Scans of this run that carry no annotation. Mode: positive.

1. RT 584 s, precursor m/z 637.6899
88.1125 / 0.25
189.1686 / 0.04
381.3500 / 0.01
578.6607 / 0.03
620.5642 / 0.09
620.6556 / 0.04
637.6928 / 1.00

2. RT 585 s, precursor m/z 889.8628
88.1120 / 0.11
184.0710 / 0.19
185.0758 / 0.03
197.0795 / 0.04
262.2503 / 0.02
518.5038 / 0.04
520.4891 / 0.05
520.5136 / 0.04
554.5210 / 0.04
575.4916 / 0.02
576.4818 / 0.04
623.4965 / 0.04
625.5105 / 0.02
628.5517 / 0.04
717.5527 / 0.02
731.5868 / 0.02
758.5551 / 0.10
758.5983 / 0.02
772.7380 / 0.02
787.5765 / 0.04
788.6053 / 0.28
788.6820 / 0.05
789.6296 / 0.05
802.6514 / 0.04
802.6669 / 0.03
804.6353 / 0.05
806.5692 / 0.03
829.5616 / 0.05
831.5848 / 0.03
831.6903 / 0.03
871.8091 / 0.05
871.8397 / 0.05
872.7075 / 0.10
872.7902 / 0.04
889.8521 / 1.00

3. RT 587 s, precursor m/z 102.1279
53.0060 / 0.01
57.0729 / 0.01
58.0687 / 0.10
59.9008 / 0.01
60.0478 / 0.45
60.0844 / 0.43
72.0832 / 0.02
74.0987 / 0.06
102.1294 / 1.00

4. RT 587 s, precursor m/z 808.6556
184.0733 / 0.27
185.0770 / 0.04
208.0984 / 0.01
210.1113 / 0.02
264.1577 / 0.01
623.5052 / 0.03
625.5051 / 0.04
651.5328 / 0.01
721.5826 / 0.01
749.4992 / 0.03
749.5379 / 0.01
790.5697 / 0.01
805.9920 / 0.01
808.6478 / 1.00

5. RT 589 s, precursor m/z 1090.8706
341.3044 / 0.02
366.3794 / 0.01
464.3484 / 0.06
627.5307 / 0.17
647.5032 / 0.02
983.4759 / 0.01
1055.6002 / 0.01
1072.8953 / 0.01
1090.8722 / 1.00

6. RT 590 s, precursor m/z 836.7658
88.1131 / 0.22
184.0727 / 0.64
185.0731 / 0.06
491.4419 / 0.07
523.4744 / 0.13
551.4799 / 0.05
551.5056 / 0.23
577.5151 / 0.07
629.5293 / 0.04
651.5302 / 0.54
652.6027 / 0.13
653.5448 / 0.09
653.5981 / 0.55
734.5783 / 0.05
735.5506 / 0.08
735.5807 / 0.19
749.5305 / 0.11
749.5930 / 0.05
776.5898 / 0.06
777.5915 / 1.00
777.6425 / 0.08
818.7997 / 0.05
819.7010 / 0.08
833.9448 / 0.06
836.7776 / 0.05

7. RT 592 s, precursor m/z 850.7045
88.1135 / 0.09
167.0705 / 0.21
184.0717 / 0.24
207.1031 / 0.04
217.1926 / 0.06
257.2285 / 0.06
295.0657 / 0.09
505.3596 / 0.05
505.4523 / 0.07
547.3524 / 0.04
551.5021 / 0.23
569.4532 / 0.05
577.5147 / 0.12
580.6380 / 0.10
594.5659 / 0.07
600.5117 / 0.06
622.4922 / 0.07
627.5330 / 0.05
667.6202 / 0.04
751.6060 / 0.11
763.4320 / 0.07
763.5917 / 0.22
763.6472 / 0.04
785.6089 / 0.07
790.4962 / 0.05
791.5858 / 0.07
792.5854 / 1.00
799.6204 / 0.05
799.6603 / 0.06
815.6533 / 0.11
815.6977 / 0.06
832.5921 / 0.05
832.6675 / 0.11
832.7829 / 0.09
833.6744 / 0.37
833.7042 / 0.15

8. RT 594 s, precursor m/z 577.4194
109.1026 / 0.02
119.0871 / 0.02
133.1049 / 0.01
135.1190 / 0.02
137.1392 / 0.01
151.0781 / 0.01
154.0651 / 0.01
161.1273 / 0.01
163.1477 / 0.02
177.1199 / 0.01
177.1613 / 0.02
181.0827 / 0.01
182.0660 / 0.01
187.1535 / 0.01
189.1646 / 0.01
195.1063 / 0.02
197.0798 / 0.36
203.1873 / 0.02
215.1736 / 0.02
217.1946 / 0.01
223.1006 / 0.02
229.2009 / 0.01
233.1128 / 0.01
237.1129 / 0.02
263.1167 / 0.01
367.3465 / 0.02
381.3408 / 0.02
399.2535 / 0.01
413.2522 / 0.01
439.2964 / 0.02
467.3028 / 0.01
545.3976 / 0.02
545.4169 / 0.03
559.4203 / 0.04
560.3740 / 0.02
577.4241 / 1.00

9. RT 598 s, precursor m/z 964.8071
60.0845 / 0.01
88.1134 / 0.01
100.1132 / 0.03
101.1139 / 0.01
102.1292 / 0.31
961.7218 / 0.01
964.8035 / 1.00

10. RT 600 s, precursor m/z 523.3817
95.0847 / 0.01
107.0856 / 0.01
109.1018 / 0.02
123.1191 / 0.01
132.1403 / 0.02
133.1001 / 0.02
145.1038 / 0.01
149.1284 / 0.01
151.0748 / 0.02
154.0553 / 0.02
159.0809 / 0.01
169.0812 / 0.03
177.1636 / 0.03
181.0827 / 0.02
182.0642 / 0.03
189.0862 / 0.02
193.0969 / 0.01
197.0795 / 0.34
207.1039 / 0.02
219.1003 / 0.01
223.1019 / 0.02
231.1015 / 0.02
237.1098 / 0.04
239.1350 / 0.01
257.1555 / 0.01
263.1285 / 0.04
273.1462 / 0.01
301.1739 / 0.02
327.3065 / 0.02
355.2414 / 0.02
373.2354 / 0.02
413.3019 / 0.02
477.3641 / 0.01
491.3596 / 0.03
505.3546 / 0.07
523.3778 / 1.00

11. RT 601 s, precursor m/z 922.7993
59.0640 / 0.13
311.2358 / 0.04
312.2395 / 0.06
575.5006 / 0.42
576.5040 / 1.00
577.5079 / 0.93
601.5093 / 0.08
602.5151 / 0.07
603.5262 / 0.07
622.4878 / 0.05
623.4967 / 0.14
624.5042 / 0.19
625.5065 / 0.33
647.5002 / 0.06
648.5036 / 0.22
649.5091 / 0.30
864.7184 / 0.08
905.7468 / 0.52
919.8104 / 0.05

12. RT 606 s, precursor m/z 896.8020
239.2354 / 0.03
269.2255 / 0.02
287.2358 / 0.03
293.2255 / 0.03
311.2350 / 0.07
313.2692 / 0.12
549.4838 / 0.34
551.4995 / 1.00
552.5036 / 0.03
553.5056 / 0.02
573.4830 / 0.03
575.4991 / 0.39
577.5132 / 0.09
597.4835 / 0.14
599.4984 / 0.18
601.5121 / 0.08
603.5317 / 0.02
623.4980 / 0.72
625.5139 / 0.21
651.5261 / 0.08
861.7238 / 0.04
879.7355 / 0.50
893.8979 / 0.04

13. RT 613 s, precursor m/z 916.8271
59.0643 / 0.01
88.1133 / 0.11
100.1144 / 0.01
184.0702 / 0.01
571.5020 / 0.04
595.5090 / 0.01
603.5352 / 0.01
605.5388 / 0.01
627.5198 / 0.02
815.6887 / 0.02
815.7103 / 0.02
829.6866 / 0.01
913.8935 / 0.01
916.8215 / 1.00

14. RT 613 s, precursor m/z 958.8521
262.2516 / 0.13
609.6708 / 0.03
612.6049 / 0.07
630.6132 / 1.00
940.8369 / 0.06
941.7700 / 0.03
958.8492 / 0.36

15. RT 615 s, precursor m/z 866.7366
88.1142 / 0.08
121.1078 / 0.01
123.1164 / 0.01
149.1327 / 0.01
161.1315 / 0.01
166.0629 / 0.04
177.1624 / 0.01
181.0874 / 0.05
184.0741 / 0.03
217.1990 / 0.01
221.1210 / 0.02
233.1153 / 0.01
235.1310 / 0.02
249.1463 / 0.01
273.2567 / 0.01
289.1778 / 0.01
299.2849 / 0.01
303.1965 / 0.01
521.4941 / 0.04
551.4999 / 0.10
576.4999 / 0.01
595.5008 / 0.01
609.5046 / 0.01
613.5644 / 0.01
624.5136 / 0.01
683.6525 / 0.01
735.5609 / 0.01
763.4449 / 0.01
806.4916 / 0.02
807.6675 / 0.01
808.5744 / 0.04
808.6071 / 0.02
832.5784 / 0.01
848.5644 / 0.01
849.7131 / 0.14
866.7313 / 1.00

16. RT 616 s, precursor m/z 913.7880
59.0646 / 0.02
184.0749 / 0.01
262.2415 / 0.01
551.4810 / 0.01
551.5104 / 0.01
552.5078 / 0.02
564.5009 / 0.01
566.5198 / 0.01
567.5236 / 0.01
567.5358 / 0.01
568.5488 / 0.03
578.5050 / 0.01
579.5223 / 0.01
591.5215 / 0.01
599.5019 / 0.01
623.5007 / 0.03
624.4965 / 0.01
625.5076 / 0.02
630.5944 / 0.03
632.6429 / 0.01
640.5300 / 0.02
645.4927 / 0.01
769.4731 / 0.01
782.5577 / 0.01
812.6265 / 0.01
828.5135 / 0.01
828.7015 / 0.01
853.7651 / 0.01
895.8519 / 0.02
895.8962 / 0.01
896.7548 / 0.04
901.6727 / 0.01
901.7240 / 0.12
910.8284 / 0.01
913.7832 / 1.00

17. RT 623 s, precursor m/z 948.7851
109.1023 / 0.01
135.1160 / 0.01
149.1330 / 0.01
161.1319 / 0.01
163.1488 / 0.01
177.1640 / 0.01
189.1640 / 0.01
197.0798 / 0.11
201.1634 / 0.01
203.1775 / 0.01
217.1918 / 0.01
237.1106 / 0.01
269.2273 / 0.01
287.2338 / 0.01
311.2359 / 0.01
341.3032 / 0.02
603.5325 / 0.14
625.5140 / 0.01
627.5285 / 0.09
647.4959 / 0.04
649.5165 / 0.01
651.5332 / 0.02
807.6271 / 0.01
849.6708 / 0.01
913.7338 / 0.01
931.7537 / 0.14
948.7891 / 1.00

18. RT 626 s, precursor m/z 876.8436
551.4993 / 0.07
552.5050 / 0.11
553.5060 / 0.12
574.4857 / 0.04
575.4986 / 0.22
576.5036 / 0.37
577.5129 / 1.00
578.5192 / 0.34
579.5237 / 0.41
580.5388 / 0.02
581.5352 / 0.03
601.5162 / 0.15
602.5183 / 0.51
603.5253 / 0.96
604.5313 / 0.03
605.5432 / 0.06
841.7516 / 0.05
859.7594 / 0.22
873.9865 / 0.02

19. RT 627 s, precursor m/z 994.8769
88.0810 / 0.01
88.1135 / 0.15
623.5098 / 0.02
625.5196 / 0.01
649.5599 / 0.01
651.5319 / 0.01
909.8422 / 0.02
912.7155 / 0.01
912.7427 / 0.02
912.7765 / 0.01
934.6187 / 0.01
976.7665 / 0.01
976.9106 / 0.01
977.8250 / 0.01
991.6974 / 0.01
994.8688 / 1.00

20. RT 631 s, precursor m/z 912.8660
262.2515 / 0.18
264.2658 / 0.08
536.6230 / 0.02
544.5015 / 0.08
565.5133 / 0.15
579.5272 / 0.07
591.5325 / 0.06
593.5465 / 0.06
611.5013 / 0.03
612.5995 / 0.09
614.6136 / 0.03
625.5178 / 0.06
628.5974 / 0.16
630.6102 / 1.00
632.6308 / 0.39
639.5370 / 0.06
811.5916 / 0.04
830.7183 / 0.42
894.8386 / 0.02
895.7710 / 0.09
912.8591 / 0.52

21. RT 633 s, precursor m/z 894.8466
59.0656 / 0.01
88.1139 / 0.14
184.0751 / 0.03
293.2270 / 0.01
324.0937 / 0.01
549.4836 / 0.01
549.5217 / 0.04
549.5496 / 0.01
551.4983 / 0.03
577.5273 / 0.01
578.5143 / 0.01
579.5166 / 0.01
595.5097 / 0.01
623.4883 / 0.01
651.5146 / 0.01
763.5986 / 0.01
793.5846 / 0.05
806.5510 / 0.01
807.5018 / 0.01
807.5671 / 0.15
829.6523 / 0.04
834.7466 / 0.01
847.6978 / 0.01
859.6992 / 0.02
877.7180 / 0.01
877.7742 / 0.01
891.9366 / 0.01
894.8373 / 1.00

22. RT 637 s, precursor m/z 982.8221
100.1103 / 0.01
293.2278 / 0.01
601.5198 / 0.01
627.5284 / 0.01
628.5244 / 0.01
631.5498 / 0.01
635.5180 / 0.01
635.5338 / 0.01
635.5715 / 0.01
637.5499 / 0.23
639.5435 / 0.01
680.5624 / 0.01
681.5790 / 0.01
695.5020 / 0.01
697.4987 / 0.01
697.5285 / 0.01
881.7473 / 0.04
881.7699 / 0.01
895.6913 / 0.01
897.6144 / 0.01
897.7343 / 0.01
897.7568 / 0.02
897.7835 / 0.01
965.7227 / 0.03
965.7511 / 0.03
965.7813 / 0.02
965.8262 / 0.01
982.8134 / 1.00

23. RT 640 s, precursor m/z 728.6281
161.1331 / 0.03
175.1491 / 0.03
229.2023 / 0.03
271.2438 / 0.03
287.2692 / 0.06
301.2879 / 0.17
313.2883 / 0.08
337.2828 / 0.04
339.2918 / 0.02
383.3669 / 1.00
545.4634 / 0.03
669.4473 / 0.03
711.5844 / 0.04
711.6121 / 0.04
711.6473 / 0.02
728.6335 / 0.31

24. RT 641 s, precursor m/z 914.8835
262.2523 / 0.16
264.2702 / 0.05
546.5201 / 0.03
593.5475 / 0.10
600.6102 / 0.02
612.6054 / 0.08
613.5152 / 0.02
614.6204 / 0.03
627.5308 / 0.02
630.6147 / 1.00
632.6316 / 0.27
897.7921 / 0.02

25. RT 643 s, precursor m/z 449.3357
58.8875 / 0.01
59.0640 / 0.54
88.1118 / 0.04
102.1308 / 0.08
449.3338 / 1.00

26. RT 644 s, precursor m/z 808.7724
184.0736 / 1.00
185.0766 / 0.14
186.0746 / 0.05
509.4915 / 0.12
521.4496 / 0.06
523.4689 / 0.05
535.5068 / 0.98
537.5224 / 0.57
549.4870 / 0.21
551.4945 / 0.07
563.5393 / 0.38
565.5518 / 0.09
625.5092 / 0.12
748.5638 / 0.15
749.5224 / 0.17
791.7355 / 0.09
791.7609 / 0.06
808.7769 / 0.50

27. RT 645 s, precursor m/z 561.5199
71.0897 / 0.01
85.1052 / 0.02
88.1143 / 0.01
102.1311 / 0.05
478.3232 / 0.02
561.5248 / 1.00

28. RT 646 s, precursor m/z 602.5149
88.1136 / 0.51
109.1014 / 0.02
134.0843 / 0.02
212.1224 / 0.06
384.3286 / 0.02
416.2802 / 0.04
417.2455 / 0.02
525.2368 / 0.04
543.2686 / 0.05
543.3492 / 0.01
559.2925 / 0.04
602.5140 / 1.00

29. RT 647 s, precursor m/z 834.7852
184.0721 / 0.76
535.5109 / 0.05
537.5217 / 0.59
547.4707 / 0.06
551.4946 / 0.04
561.5228 / 1.00
563.5373 / 0.47
565.5469 / 0.06
575.5001 / 0.21
577.5140 / 0.08
589.5494 / 0.13
591.5714 / 0.05
651.5138 / 0.05
747.6026 / 0.03
775.5764 / 0.03
817.7581 / 0.13
834.7850 / 0.80

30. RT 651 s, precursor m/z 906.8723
551.4985 / 0.04
575.5003 / 0.05
576.5046 / 0.16
577.5133 / 0.30
579.5286 / 0.11
580.5316 / 0.03
581.5381 / 0.03
603.5302 / 0.15
604.5303 / 0.57
605.5420 / 1.00
606.5527 / 0.29
607.5551 / 0.67
608.5659 / 0.30
609.5687 / 0.32
631.5596 / 0.04
632.5657 / 0.17
633.5736 / 0.39
634.5873 / 0.04
635.5859 / 0.06
661.6043 / 0.03
889.8118 / 0.06

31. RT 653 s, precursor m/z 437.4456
88.1134 / 1.00
89.1147 / 0.02
102.1283 / 0.14
149.0212 / 0.04
149.0330 / 0.03
150.0202 / 0.08
256.9713 / 0.15
295.2005 / 0.08
350.3425 / 0.21
377.1872 / 0.51
377.2571 / 0.04
392.2734 / 0.20
437.4480 / 0.58

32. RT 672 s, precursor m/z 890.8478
561.5222 / 0.05
563.5403 / 0.03
565.5510 / 0.06
575.5012 / 0.06
589.5532 / 0.29
591.5682 / 0.27
593.5834 / 0.92
603.5301 / 0.16
617.5811 / 0.46
619.5979 / 0.05
631.5607 / 0.03
873.8270 / 0.10
890.8445 / 1.00

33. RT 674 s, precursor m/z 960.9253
549.4847 / 0.06
551.4984 / 0.03
575.4995 / 0.17
577.5157 / 0.47
579.5327 / 0.05
603.5313 / 0.24
605.5465 / 0.11
631.5586 / 0.23
633.5775 / 0.15
635.5938 / 0.04
659.5921 / 0.25
661.6088 / 1.00
663.6218 / 0.25
675.6252 / 0.02
687.6249 / 0.68
689.6415 / 0.15
715.6535 / 0.03
943.8638 / 0.08
957.8168 / 0.03

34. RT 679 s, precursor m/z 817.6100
184.0728 / 1.00
185.0767 / 0.20
186.0763 / 0.05
757.4736 / 0.04
758.5051 / 0.10
759.5671 / 0.31
799.6900 / 0.04
814.9866 / 0.04

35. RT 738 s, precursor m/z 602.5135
88.1132 / 0.43
212.1173 / 0.05
385.3177 / 0.02
416.2585 / 0.02
417.2599 / 0.03
419.2711 / 0.03
461.3199 / 0.02
525.2199 / 0.04
525.9077 / 0.03
537.2531 / 0.01
543.2927 / 0.01
555.2405 / 0.01
602.5142 / 1.00

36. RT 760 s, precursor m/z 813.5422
184.0727 / 1.00
627.5332 / 0.05
628.5355 / 0.26
795.6663 / 0.07

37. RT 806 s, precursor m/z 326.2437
59.0565 / 0.03
88.1136 / 1.00
89.1157 / 0.03
102.1288 / 0.04
107.9670 / 0.02
181.0130 / 0.02
197.0945 / 0.04
225.1205 / 0.05
239.1479 / 0.08
265.9562 / 0.14
265.9892 / 0.05
266.0390 / 0.02
266.1426 / 0.02
284.1583 / 0.05
284.1964 / 0.06
308.2003 / 0.03
309.1503 / 0.05
309.1644 / 0.02
309.2258 / 0.18
309.2505 / 0.02
326.2478 / 0.85

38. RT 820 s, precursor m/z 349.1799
88.1149 / 0.02
102.1284 / 0.03
149.0212 / 0.02
185.9556 / 0.02
187.0744 / 0.02
194.8879 / 0.02
212.8907 / 0.02
222.1201 / 0.02
223.1020 / 0.02
226.8722 / 0.04
228.9586 / 0.02
244.8830 / 0.04
248.1404 / 0.02
252.9961 / 0.02
253.9972 / 0.02
254.9022 / 0.12
262.1480 / 0.02
266.1479 / 0.02
266.1954 / 0.03
266.2282 / 0.01
277.8895 / 0.02
286.8926 / 0.16
288.9536 / 0.01
288.9836 / 0.02
289.0040 / 0.02
289.0909 / 0.02
295.9046 / 0.03
296.9137 / 0.26
304.9968 / 0.03
313.9402 / 0.05
314.1625 / 0.02
314.9263 / 0.20
331.0099 / 0.03
331.9527 / 0.28
332.0042 / 0.03
349.1838 / 1.00

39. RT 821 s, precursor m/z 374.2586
83.0444 / 0.04
88.1127 / 0.60
102.1296 / 0.21
109.1003 / 0.05
123.0799 / 0.03
185.1179 / 0.05
209.9992 / 0.07
231.0824 / 0.04
231.9371 / 0.15
237.9475 / 0.04
241.1390 / 0.09
244.8806 / 0.06
256.9662 / 0.06
269.9639 / 0.08
289.1216 / 0.04
291.0974 / 0.07
291.1362 / 0.04
291.9631 / 0.04
296.9190 / 0.13
303.1618 / 0.07
311.0959 / 0.05
313.9341 / 0.10
313.9691 / 0.17
314.0753 / 0.12
316.1772 / 0.03
329.9835 / 0.04
332.1587 / 0.04
339.1903 / 0.11
339.2372 / 0.04
356.3029 / 0.06
356.9374 / 0.16
357.1093 / 0.07
357.1577 / 0.06
357.2420 / 0.09
357.2907 / 0.13
374.2567 / 1.00

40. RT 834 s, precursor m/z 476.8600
88.1105 / 0.74
263.0128 / 0.16
416.9738 / 1.00

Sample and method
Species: Mus musculus
Genotype: db/m
Material: kidney
Health: control
Enos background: +/+
Title: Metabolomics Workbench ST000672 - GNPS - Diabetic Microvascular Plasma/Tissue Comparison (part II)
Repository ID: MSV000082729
